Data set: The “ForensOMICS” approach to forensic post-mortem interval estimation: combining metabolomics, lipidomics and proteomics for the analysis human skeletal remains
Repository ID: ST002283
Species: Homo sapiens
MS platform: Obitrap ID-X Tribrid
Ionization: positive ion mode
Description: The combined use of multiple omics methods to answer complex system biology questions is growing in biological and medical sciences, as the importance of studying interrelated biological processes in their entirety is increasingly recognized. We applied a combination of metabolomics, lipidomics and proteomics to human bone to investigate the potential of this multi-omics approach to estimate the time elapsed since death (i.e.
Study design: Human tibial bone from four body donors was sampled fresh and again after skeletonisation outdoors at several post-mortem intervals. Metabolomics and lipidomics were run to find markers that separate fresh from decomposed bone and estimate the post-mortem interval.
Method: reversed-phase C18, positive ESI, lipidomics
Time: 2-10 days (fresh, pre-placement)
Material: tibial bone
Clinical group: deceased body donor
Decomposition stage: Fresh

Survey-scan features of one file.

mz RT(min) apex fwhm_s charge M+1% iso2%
1080.7982 5.51 2.4e6 5 - - -
592.5022 5.54 6.6e5 14 - - -
617.5144 5.55 2.6e6 13 - - -
1024.8010 5.55 6.2e5 27 - - -
476.4109 5.59 6.2e5 6 - - -
681.5863 5.61 1.7e6 12 1 35 -
618.5180 5.61 1.3e6 12 1 24 -
769.6012 5.61 6.6e5 18 - - -
657.5071 5.62 1.3e6 10 - - -
607.4938 5.63 1.6e6 10 1 34 -
519.7115 5.63 7.3e5 3 - - -
552.3525 5.63 6.7e5 5 - - -
523.0018 5.63 6.1e5 14 - - -
589.4830 5.64 7.2e5 9 - - -
1083.7911 5.69 1.2e6 5 1 50 -
619.5091 5.69 6.1e5 4 - - -
651.7908 5.69 5.4e5 30 - - -
1061.8070 5.70 7.8e5 3 1 59 -
812.6243 5.71 1.8e6 16 1 74 -
768.5983 5.71 1.4e6 21 - - -
677.5593 5.71 1.3e6 6 - - -
634.5127 5.71 1.3e6 12 - - -
496.4217 5.71 1.2e6 16 - - -
491.8767 5.71 1.2e6 4 - - -
637.1149 5.71 1.0e6 4 - - -
604.4972 5.71 1.0e6 3 - - -
378.3589 5.71 9.7e5 17 - - -
534.4095 5.71 8.4e5 5 - - -
513.4197 5.71 7.3e5 21 - - -
493.6514 5.71 6.8e5 10 - - -
650.5361 5.71 6.6e5 10 - - -
363.3113 5.71 6.2e5 18 - - -
514.3915 5.71 6.0e5 5 - - -
785.6333 5.71 6.0e5 6 - - -
680.4744 5.71 5.8e5 3 3 72 -
572.9340 5.71 5.6e5 25 - - -
526.3956 5.71 5.4e5 18 - - -
870.6644 5.73 7.7e5 22 - - -
592.4613 5.74 1.3e6 6 - - -
665.7974 5.74 5.9e5 15 - - -
564.4298 5.75 9.3e5 6 1 39 -
633.5094 5.76 2.7e6 12 - - -
655.4917 5.76 1.1e6 8 1 60 -
510.0339 5.76 9.1e5 12 - - -
597.7514 5.76 8.5e5 29 - - -
452.3591 5.76 7.4e5 9 - - -
806.6141 5.76 5.9e5 12 - - -
523.3362 5.76 5.8e5 16 - - -
615.4917 5.77 1.0e6 12 - - -
901.6257 5.78 1.6e6 5 - - -
778.5478 5.78 1.4e6 12 - - -
627.1028 5.78 6.3e5 28 - - -
557.4444 5.78 6.3e5 25 - - -
709.9477 5.78 5.6e5 11 - - -
469.3935 5.78 5.4e5 32 - - -
839.6429 5.79 1.4e6 17 - - -
865.5966 5.79 1.0e6 12 1 40 -
668.9841 5.79 8.4e5 15 - - -
877.6630 5.79 7.8e5 9 - - -
959.7330 5.79 6.8e5 12 - - -
601.4713 5.79 6.1e5 11 - - -
735.0233 5.81 9.2e5 4 - - -
833.6377 5.81 7.0e5 12 - - -
851.7120 5.81 5.6e5 4 - - -
788.6414 5.81 5.5e5 6 - - -
552.3525 5.82 5.7e5 13 3 74 -
563.4036 5.84 2.0e6 21 - - -
682.9994 5.84 1.7e6 12 - - -
761.5918 5.84 1.0e6 15 1 44 -
731.4591 5.84 8.5e5 9 - - -
968.1667 5.84 8.4e5 7 - - -
953.6655 5.84 6.4e5 15 - - -
843.6731 5.84 6.4e5 7 - - -
865.6938 5.84 6.1e5 13 - - -
775.9863 5.84 5.7e5 8 - - -
716.5161 5.84 5.6e5 13 - - -
813.6645 5.84 5.5e5 8 - - -
716.5524 5.84 5.4e5 11 - - -
838.6396 5.85 2.6e6 15 - - -
832.6338 5.85 1.7e6 11 - - -
844.0851 5.85 1.5e6 11 - - -
553.7256 5.85 1.5e6 13 - - -
524.3747 5.85 1.4e6 3 - - -
834.6453 5.85 1.2e6 14 - - -
528.4067 5.85 9.5e5 15 - - -
422.3849 5.85 9.0e5 3 - - -
408.3691 5.85 8.6e5 2 - - -
621.3937 5.85 8.6e5 9 - - -
466.4110 5.85 7.9e5 21 - - -
538.0118 5.85 6.4e5 8 - - -
888.6132 5.85 6.0e5 5 - - -
1021.7738 5.85 6.0e5 42 - - -
570.4212 5.85 5.4e5 20 - - -
624.9576 5.85 5.4e5 23 - - -
651.7905 5.86 6.2e5 16 - - -
1140.8186 5.89 1.7e6 10 1 60 -
944.7272 5.89 7.7e5 4 - - -
569.0694 5.89 7.4e5 21 - - -
760.5784 5.89 6.9e5 16 - - -
731.9606 5.89 6.7e5 15 - - -
646.9709 5.89 6.4e5 25 - - -
1000.7416 5.89 5.9e5 9 - - -
866.6709 5.90 2.2e6 15 1 56 -
533.7183 5.90 2.1e6 5 - - -
629.4736 5.90 1.5e6 8 1 44 -
513.8893 5.90 1.3e6 28 - - -
612.4270 5.90 7.3e5 17 - - -
645.4979 5.90 6.4e5 11 - - -
506.3934 5.90 6.3e5 43 - - -
937.6719 5.90 5.7e5 16 - - -
508.3262 5.90 5.7e5 29 - - -
963.6889 5.90 5.3e5 18 - - -
1124.8231 5.91 2.7e6 3 1 70 27
1080.7973 5.91 2.6e6 3 1 68 -
607.4934 5.91 2.6e6 5 1 46 -
1168.8492 5.91 2.5e6 3 1 68 30
794.6138 5.91 2.5e6 17 1 56 -
563.0691 5.91 2.4e6 50 - - -
656.5825 5.91 2.3e6 8 - - -
810.6447 5.91 2.2e6 33 1 50 -
880.1133 5.91 2.1e6 5 2 62 -
1008.7386 5.91 2.0e6 3 1 64 41
843.5860 5.91 1.8e6 7 1 60 -
1052.7658 5.91 1.8e6 3 1 72 -
876.6597 5.91 1.8e6 3 - - -
1096.7920 5.91 1.8e6 3 - - -
1184.8439 5.91 1.8e6 3 - - -
861.6676 5.91 1.8e6 3 - - -
788.6102 5.91 1.7e6 6 1 38 -
902.1266 5.91 1.7e6 3 2 66 -
770.6134 5.91 1.6e6 15 1 55 -
920.6867 5.91 1.6e6 6 - - -
854.6705 5.91 1.5e6 14 1 66 -
749.0383 5.91 1.5e6 5 - - -
622.1052 5.91 1.4e6 39 - - -
997.7737 5.91 1.4e6 26 - - -
1002.7579 5.91 1.4e6 3 - - -
688.5205 5.91 1.3e6 4 - - -
808.6292 5.91 1.3e6 26 1 64 -
852.6547 5.91 1.3e6 14 - - -
782.6134 5.91 1.3e6 8 - - -
932.7175 5.91 1.2e6 12 - - -
701.5597 5.91 1.2e6 3 - - -
828.6546 5.91 1.2e6 9 1 70 -
924.1395 5.91 1.1e6 3 - - -
1020.7692 5.91 1.1e6 6 - - -
868.6845 5.91 1.1e6 12 1 54 -
856.6846 5.91 1.1e6 8 - - -
974.7285 5.91 1.1e6 31 1 64 -
986.7593 5.91 1.1e6 4 - - -
571.4606 5.91 1.0e6 15 - - -
841.6577 5.91 1.0e6 16 - - -
801.5843 5.91 1.0e6 29 - - -
834.6127 5.91 1.0e6 3 - - -
787.6082 5.91 9.8e5 8 - - -
776.5721 5.91 9.3e5 3 - - -
636.4465 5.91 9.3e5 19 3 121 -
598.0858 5.91 9.1e5 8 - - -
804.6352 5.91 8.8e5 11 - - -
888.6927 5.91 8.7e5 12 1 50 -
946.1531 5.91 8.3e5 3 - - -
700.5572 5.91 8.2e5 8 - - -
540.4108 5.91 7.8e5 9 - - -
928.7408 5.91 7.5e5 6 - - -
589.4827 5.91 7.5e5 5 - - -
898.6949 5.91 7.2e5 36 1 79 -
519.7114 5.91 7.1e5 11 - - -
509.6993 5.91 7.1e5 6 - - -
665.4197 5.91 6.9e5 3 - - -
539.7189 5.91 6.5e5 12 - - -
1024.8002 5.91 6.4e5 3 - - -
747.5670 5.91 6.4e5 15 - - -
766.6192 5.91 6.4e5 33 - - -
989.6795 5.91 6.4e5 7 2 72 -
602.9446 5.91 6.3e5 29 - - -
567.3625 5.91 6.3e5 16 - - -
1028.7712 5.91 6.2e5 8 - - -
940.6969 5.91 6.2e5 4 - - -
819.5107 5.91 6.0e5 9 - - -
624.5199 5.91 5.5e5 9 - - -
930.7034 5.91 5.5e5 23 - - -
999.7886 5.91 5.5e5 26 - - -
894.7013 5.91 5.4e5 12 - - -
997.6947 5.91 5.4e5 12 - - -
777.5852 5.92 1.0e6 6 - - -
703.5394 5.92 8.1e5 15 - - -
757.0359 5.92 8.0e5 6 - - -
910.1239 5.92 7.4e5 14 - - -
536.4039 5.92 7.2e5 34 - - -
1012.7642 5.92 7.0e5 26 - - -
510.4372 5.92 6.8e5 20 - - -
729.5923 5.92 6.5e5 7 - - -
672.5264 5.92 5.8e5 20 - - -
575.5036 5.95 1.1e6 7 1 38 -
837.6634 5.95 1.1e6 29 - - -
657.5860 5.95 1.0e6 8 - - -
656.4947 5.95 7.1e5 8 - - -
655.4912 5.98 1.4e6 11 - - -
650.5357 5.98 7.4e5 10 - - -
821.6327 6.04 1.0e6 11 - - -
975.7236 6.04 5.6e5 12 - - -
601.5195 6.06 1.2e6 7 - - -
880.6863 6.07 1.6e6 39 - - -
840.6920 6.07 8.4e5 16 1 71 -
782.6501 6.07 8.1e5 24 - - -
754.6188 6.09 5.9e5 16 - - -
996.7691 6.09 2.4e6 26 - - -
519.3775 6.09 1.4e6 2 - - -
1022.7852 6.09 1.1e6 25 1 69 -
881.6895 6.09 1.1e6 19 - - -
627.4368 6.09 6.0e5 15 - - -
624.9576 6.09 5.7e5 16 - - -
792.6349 6.13 6.6e5 16 1 59 -
1008.8051 6.14 1.4e6 25 1 59 -
973.6949 6.14 6.9e5 37 - - -
924.6417 6.14 5.8e5 41 - - -
598.4198 6.14 5.6e5 17 - - -
644.5466 6.16 1.8e6 10 1 48 -
672.5768 6.16 1.2e6 17 1 39 -
910.1244 6.16 7.8e5 15 - - -
627.1024 6.16 6.4e5 21 - - -
800.6225 6.16 5.6e5 16 - - -
801.6250 6.18 5.6e5 17 - - -
924.2702 6.20 1.1e6 3 1 85 88
493.6513 6.20 5.4e5 4 - - -
967.6650 6.20 5.3e5 6 - - -
836.6601 6.21 1.7e6 33 - - -
803.6010 6.21 1.2e6 8 1 81 -
876.6933 6.21 1.2e6 10 1 85 -
763.6085 6.21 8.0e5 8 1 60 -
820.6679 6.21 7.7e5 12 - - -
924.7110 6.21 7.7e5 36 - - -
699.5966 6.21 7.7e5 17 - - -
777.5836 6.21 5.9e5 13 - - -
791.5964 6.21 5.7e5 20 - - -
913.6735 6.21 5.7e5 27 - - -
519.7120 6.23 5.5e5 40 - - -
671.5658 6.24 1.2e6 11 - - -
539.7192 6.24 6.7e5 8 - - -
802.5879 6.24 5.4e5 36 - - -
552.6867 6.24 5.4e5 13 - - -
820.6300 6.25 1.8e6 13 - - -
698.5932 6.25 1.5e6 18 - - -
675.5171 6.25 6.9e5 17 - - -
665.7974 6.25 6.5e5 16 - - -
510.0338 6.25 6.1e5 28 - - -
523.3364 6.25 6.1e5 8 - - -
993.8138 6.25 6.1e5 16 - - -
797.4981 6.25 5.9e5 10 - - -
783.6167 6.25 5.8e5 50 - - -
835.6487 6.25 5.6e5 7 - - -
869.6905 6.25 5.5e5 12 - - -
790.6249 6.26 5.7e5 11 - - -
602.9443 6.26 5.4e5 4 - - -
852.6899 6.27 2.1e6 11 1 55 -
633.5067 6.27 1.5e6 7 1 44 -
600.5201 6.27 6.2e5 8 - - -
593.5139 6.27 5.8e5 9 - - -
628.5508 6.28 1.7e6 10 1 50 -
509.6995 6.29 6.7e5 37 - - -
576.5070 6.30 8.4e5 7 - - -
447.3841 6.32 8.0e5 6 - - -
619.5296 6.33 2.3e6 9 1 41 -
575.5037 6.33 2.0e6 8 - - -
808.6661 6.33 1.6e6 14 1 61 -
631.4912 6.33 1.4e6 8 1 39 -
827.5999 6.33 1.3e6 19 1 58 -
609.5088 6.33 1.3e6 9 1 44 -
591.4987 6.33 9.5e5 7 1 45 -
786.6436 6.33 9.2e5 17 1 52 -
863.6788 6.33 8.8e5 21 - - -
955.6835 6.33 7.7e5 29 - - -
814.6765 6.33 6.9e5 9 1 39 -
1006.7901 6.34 2.2e6 27 - - -
683.6017 6.34 2.0e6 6 - - -
908.7172 6.34 1.8e6 14 - - -
1169.8535 6.34 1.6e6 3 - - -
842.6689 6.34 1.1e6 19 1 62 -
834.6822 6.34 1.1e6 8 1 54 -
802.6383 6.34 1.0e6 7 - - -
627.5389 6.34 8.9e5 12 - - -
1126.8301 6.34 8.8e5 2 - - -
999.7093 6.34 7.5e5 32 - - -
785.6323 6.34 7.4e5 17 - - -
818.6502 6.34 5.9e5 27 - - -
785.5907 6.34 5.6e5 25 - - -
944.7253 6.36 6.7e5 19 - - -
523.0017 6.36 6.6e5 4 - - -
828.6541 6.36 5.6e5 16 - - -
659.5193 6.37 2.1e6 8 1 39 -
626.5358 6.37 1.9e6 10 - - -
984.7208 6.37 6.7e5 21 - - -
601.5195 6.38 2.0e6 8 1 55 -
862.6245 6.38 1.4e6 6 1 60 -
636.5279 6.41 6.5e5 10 - - -
793.5447 6.42 1.5e6 6 1 50 -
371.2655 6.42 5.7e5 6 - - -
840.6550 6.43 2.2e6 10 1 59 -
721.5860 6.43 6.0e5 5 - - -
653.5548 6.45 1.3e6 10 - - -
640.5362 6.45 7.4e5 7 - - -
726.0589 6.45 6.8e5 5 - - -
722.5482 6.45 6.7e5 4 2 81 -
635.5249 6.46 1.6e6 11 - - -
617.5141 6.46 1.0e6 10 - - -
708.8657 6.46 8.1e5 5 - - -
993.7467 6.49 2.4e6 7 - - -
1052.7667 6.49 2.3e6 2 - - -
806.6504 6.49 2.2e6 24 - - -
1037.7740 6.49 2.2e6 2 - - -
1081.8011 6.49 2.1e6 6 - - -
1096.7925 6.49 2.0e6 2 - - -
812.6602 6.49 1.9e6 31 1 61 -
906.7015 6.49 1.8e6 24 - - -
763.6082 6.49 1.8e6 6 1 46 -
1184.8449 6.49 1.7e6 2 1 48 -
780.6345 6.49 1.6e6 17 - - -
657.5068 6.49 1.4e6 11 - - -
800.6523 6.49 1.3e6 8 - - -
945.7397 6.49 1.3e6 9 - - -
768.6351 6.49 1.2e6 8 - - -
1141.8227 6.49 1.0e6 6 - - -
981.6995 6.49 8.9e5 19 - - -
601.4709 6.49 7.2e5 34 - - -
859.1041 6.49 7.0e5 11 - - -
775.6075 6.49 5.9e5 28 - - -
802.5880 6.49 5.8e5 8 - - -
819.5118 6.49 5.6e5 14 - - -
735.6136 6.49 5.5e5 10 - - -
709.9476 6.50 6.3e5 33 - - -
564.0727 6.50 5.9e5 11 - - -
803.6002 6.52 1.7e6 10 1 52 -
761.6296 6.52 7.1e5 6 - - -
801.6225 6.52 6.7e5 9 - - -
835.6857 6.52 6.6e5 15 - - -
525.0435 6.52 5.4e5 11 - - -
798.6809 6.53 6.3e5 8 - - -
828.6851 6.54 5.5e5 5 - - -
796.6667 6.55 1.8e6 8 1 46 -
1004.7747 6.56 2.3e6 14 1 65 -
972.7690 6.56 2.2e6 19 1 55 -
789.6221 6.56 1.9e6 9 1 69 -
933.7204 6.56 1.2e6 30 - - -
784.6290 6.56 1.2e6 33 - - -
804.6364 6.56 1.1e6 24 - - -
832.6674 6.56 1.1e6 15 1 56 -
887.6094 6.56 1.0e6 10 - - -
781.6383 6.56 9.4e5 12 - - -
830.6194 6.56 8.1e5 16 - - -
769.6374 6.56 6.9e5 17 - - -
994.8264 6.56 6.7e5 12 - - -
466.4110 6.56 6.5e5 25 - - -
1000.7439 6.56 6.2e5 6 - - -
526.3956 6.56 5.8e5 16 - - -
614.4485 6.56 5.4e5 5 - - -
609.5093 6.57 5.7e5 7 - - -
554.3938 6.58 6.2e5 9 - - -
1125.8278 6.60 2.3e6 6 - - -
905.6958 6.60 2.0e6 11 - - -
829.6162 6.60 1.9e6 11 - - -
1140.8191 6.60 1.7e6 6 - - -
794.6506 6.60 1.7e6 14 - - -
822.6831 6.60 1.3e6 12 1 55 -
999.7900 6.60 1.3e6 24 - - -
1185.8489 6.60 1.3e6 13 - - -
834.6821 6.60 1.2e6 16 - - -
910.1246 6.60 7.8e5 18 - - -
656.5315 6.60 6.9e5 16 - - -
968.1663 6.60 6.3e5 30 - - -
797.4984 6.60 6.0e5 17 - - -
1023.7871 6.60 5.9e5 12 - - -
987.7620 6.61 1.2e6 29 - - -
828.6036 6.61 5.7e5 14 - - -
779.0495 6.62 6.4e5 14 - - -
900.7108 6.63 5.4e5 7 - - -
932.7185 6.65 2.2e6 31 - - -
998.7848 6.65 2.0e6 23 - - -
1028.7783 6.65 6.7e5 32 - - -
637.1150 6.65 6.5e5 19 - - -
643.9087 6.65 6.4e5 9 - - -
986.7635 6.66 2.5e6 5 - - -
734.5219 6.66 2.3e6 21 - - -
843.5839 6.66 2.1e6 7 2 98 -
920.6873 6.66 2.0e6 8 - - -
939.6890 6.66 1.9e6 18 - - -
568.7354 6.66 1.6e6 2 - - -
966.7126 6.66 1.6e6 15 - - -
607.0952 6.66 1.6e6 5 3 116 -
527.4354 6.66 1.5e6 7 - - -
946.1536 6.66 1.5e6 9 - - -
807.6539 6.66 1.4e6 21 - - -
984.8028 6.66 1.2e6 20 1 41 -
822.5737 6.66 1.2e6 6 - - -
907.7047 6.66 1.1e6 17 - - -
795.6539 6.66 1.0e6 7 - - -
657.5069 6.66 9.8e5 10 - - -
1003.7607 6.66 9.6e5 19 - - -
628.4997 6.66 9.4e5 7 - - -
713.0103 6.66 9.3e5 13 - - -
924.6402 6.66 8.7e5 5 - - -
